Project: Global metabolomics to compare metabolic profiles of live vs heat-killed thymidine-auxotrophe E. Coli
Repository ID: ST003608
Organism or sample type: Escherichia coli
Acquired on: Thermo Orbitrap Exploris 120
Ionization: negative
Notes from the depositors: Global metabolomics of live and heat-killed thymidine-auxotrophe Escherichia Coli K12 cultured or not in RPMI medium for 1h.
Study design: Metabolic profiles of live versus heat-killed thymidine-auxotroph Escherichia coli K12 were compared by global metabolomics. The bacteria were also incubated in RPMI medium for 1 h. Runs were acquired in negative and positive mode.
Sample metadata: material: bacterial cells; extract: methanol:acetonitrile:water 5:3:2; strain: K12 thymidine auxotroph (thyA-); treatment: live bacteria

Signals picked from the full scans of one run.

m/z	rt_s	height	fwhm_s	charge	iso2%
112.986	277	2.9e5	1	-	-
89.024	278	2.3e5	1	-	-
159.894	278	6.5e5	3	-	-
120.032	278	3.3e5	1	-	-
109.041	278	6.1e4	4	-	-
160.893	279	6.6e5	1	-	-
159.894	279	6.2e5	1	-	-
120.032	279	3.6e5	1	-	-
136.892	279	4.2e5	9	-	-
83.025	279	2.6e5	2	-	-
112.986	280	3.0e5	3	-	-
160.893	280	6.9e5	2	-	-
159.894	280	6.4e5	2	-	-
89.024	281	2.2e5	3	-	-
109.041	281	7.4e4	7	-	-
120.032	281	3.6e5	2	-	-
156.895	282	5.5e5	10	-	-
98.025	282	7.9e4	5	-	-
160.893	282	6.2e5	2	-	-
161.894	282	3.8e5	2	-	-
159.894	282	6.4e5	3	-	-
89.024	282	2.1e5	2	-	-
117.929	282	2.6e5	9	-	-
112.986	283	3.0e5	3	-	-
160.893	284	6.1e5	1	-	-
161.894	284	3.9e5	2	-	-
120.032	284	3.7e5	6	-	-
195.906	284	2.1e5	15	-	-
98.025	285	7.0e4	2	-	-
112.986	285	3.2e5	4	-	-
160.893	286	6.2e5	1	-	-
89.024	286	2.0e5	3	-	-
118.016	286	6.1e4	19	-	-
121.030	287	8.3e4	3	-	-
89.024	287	1.9e5	2	-	-
120.032	288	3.4e5	2	-	-
89.024	289	1.9e5	2	-	-
120.032	289	3.7e5	5	-	-
112.986	290	3.4e5	2	-	-
89.024	290	2.0e5	1	-	-
121.030	291	8.8e4	4	-	-
160.038	291	1.1e5	6	1	-
161.894	292	3.2e5	1	-	-
89.024	292	2.1e5	2	-	-
112.986	292	3.1e5	5	-	-
117.929	292	2.3e5	3	-	-
172.994	292	7.3e4	13	-	-
89.024	293	1.9e5	1	-	-
160.893	293	5.5e5	5	-	-
121.030	293	8.9e4	4	-	-
102.957	293	8.4e4	5	-	-
96.970	294	1.2e5	8	-	-
89.024	295	1.9e5	5	-	-
114.934	295	1.2e5	3	-	-
188.972	295	1.2e5	9	-	-
112.999	295	1.1e5	9	-	-
120.032	295	3.5e5	2	-	-
120.032	296	3.5e5	2	-	-
98.025	296	8.4e4	14	-	-
117.929	297	2.2e5	2	-	-
160.893	297	5.2e5	4	-	-
188.972	298	1.4e5	2	-	-
117.929	298	2.1e5	2	-	-
101.024	298	9.3e4	12	-	-
120.032	298	3.3e5	2	-	-
102.957	299	7.9e4	2	-	-
120.032	299	3.5e5	1	-	-
117.929	300	2.2e5	1	-	-
